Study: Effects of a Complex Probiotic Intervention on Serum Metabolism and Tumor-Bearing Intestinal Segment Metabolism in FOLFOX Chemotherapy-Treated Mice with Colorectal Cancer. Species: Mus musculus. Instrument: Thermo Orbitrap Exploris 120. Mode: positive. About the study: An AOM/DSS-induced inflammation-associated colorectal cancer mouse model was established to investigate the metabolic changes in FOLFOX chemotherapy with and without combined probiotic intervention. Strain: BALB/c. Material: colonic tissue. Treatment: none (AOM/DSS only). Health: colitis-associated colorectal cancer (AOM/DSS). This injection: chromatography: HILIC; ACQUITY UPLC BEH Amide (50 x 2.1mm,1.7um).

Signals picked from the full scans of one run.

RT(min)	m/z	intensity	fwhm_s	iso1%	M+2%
2.80	129.139	2.0e5	11	-	-
2.80	103.123	2.0e5	10	-	-
2.80	371.265	1.9e5	14	-	-
2.80	130.050	1.9e5	5	-	-
2.80	132.077	1.7e5	14	-	-
2.80	144.113	1.6e5	14	-	-
2.80	262.128	1.6e5	3	-	-
2.80	125.071	1.4e5	14	-	-
2.80	343.502	1.4e5	5	-	-
2.80	186.112	1.4e5	11	-	-
2.80	389.250	1.4e5	4	-	-
2.80	298.097	1.3e5	12	-	-
2.80	525.102	1.3e5	5	-	-
2.80	100.076	1.2e5	15	-	-
2.80	165.102	1.1e5	15	-	-
2.80	122.043	1.0e5	10	-	-
2.81	388.034	1.5e6	5	29	-
2.81	228.109	1.4e6	3	-	-
2.81	126.015	1.1e6	3	-	-
2.81	574.557	9.4e5	4	42	-
2.81	330.010	9.4e5	8	8	11
2.81	893.136	9.3e5	3	58	34
2.81	108.011	8.9e5	4	-	-
2.81	126.026	7.7e5	4	17	-
2.81	270.010	7.6e5	4	-	-
2.81	699.575	7.4e5	3	50	-
2.81	831.627	6.0e5	3	-	-
2.81	637.066	5.7e5	3	42	-
2.81	396.022	5.3e5	5	-	-
2.81	520.039	4.8e5	4	47	-
2.81	127.019	4.5e5	4	-	-
2.81	645.053	4.3e5	3	-	-
2.81	126.029	4.3e5	4	-	-
2.81	190.082	4.2e5	3	-	-
2.81	825.587	4.2e5	3	-	-
2.81	203.150	3.9e5	9	-	-
2.81	824.587	3.8e5	3	-	-
2.81	638.064	3.6e5	3	43	-
2.81	393.077	3.4e5	3	-	-
2.81	332.517	3.4e5	4	-	-
2.81	630.073	2.8e5	3	-	-
2.81	316.029	2.6e5	7	-	-
2.81	126.031	2.5e5	3	-	-
2.81	286.176	2.3e5	6	-	-
2.81	505.057	2.1e5	3	-	-
2.81	87.055	2.0e5	10	-	-
2.81	88.039	1.6e5	6	-	-
2.81	400.030	1.6e5	6	-	-
2.81	1025.100	1.5e5	3	-	-
2.81	171.076	1.5e5	7	-	-
2.83	246.145	1.7e6	4	10	-
2.83	395.024	1.6e6	5	24	-
2.83	1018.151	1.2e6	3	41	43
2.83	126.028	1.2e6	4	-	-
2.83	768.121	9.5e5	3	51	-
2.83	127.021	9.5e5	4	-	-
2.83	128.026	8.7e5	4	-	-
2.83	126.017	8.6e5	4	-	-
2.83	697.101	7.4e5	3	52	-
2.83	243.134	6.5e5	3	-	-
2.83	830.628	6.2e5	3	-	-
2.83	242.149	6.1e5	3	-	-
2.83	575.556	6.0e5	4	42	-
2.83	700.573	5.5e5	3	45	-
2.83	582.546	5.2e5	4	54	-
2.83	457.532	5.1e5	3	31	-
2.83	707.563	4.7e5	3	55	-
2.83	126.013	4.5e5	3	-	-
2.83	888.094	3.1e5	3	-	-
2.83	643.107	3.0e5	3	-	-
2.83	949.602	2.8e5	3	72	-
2.83	832.575	2.7e5	3	60	-
2.83	513.048	2.6e5	3	-	-
2.83	762.580	2.3e5	3	136	-
2.83	170.059	2.2e5	3	-	-
2.83	896.078	2.0e5	3	-	-
2.83	781.057	1.9e5	3	-	-
2.83	826.089	1.8e5	3	-	-
2.83	512.551	1.7e5	3	-	-
2.83	215.223	1.2e5	14	-	-
2.83	324.528	1.2e5	4	-	-
2.83	458.033	1.1e5	3	-	-
2.84	413.997	1.7e6	6	8	14
2.84	773.076	1.7e6	5	24	33
2.84	523.047	1.6e6	6	8	16
2.84	648.057	1.2e6	5	35	35
2.84	207.080	7.8e5	3	-	-
2.84	126.015	7.2e5	4	-	-
2.84	664.031	5.7e5	5	24	25
2.84	168.044	5.4e5	3	-	-
2.84	789.047	5.3e5	5	26	-
2.84	278.116	5.1e5	3	-	-
2.84	898.084	4.5e5	5	-	-
2.84	207.028	4.1e5	10	-	-
2.84	718.552	3.0e5	5	47	-
2.84	524.036	2.9e5	5	-	-
2.84	585.551	2.7e5	5	57	-
2.84	719.550	2.5e5	4	-	-
2.84	223.006	1.9e5	9	-	-
2.84	782.056	1.8e5	4	-	-
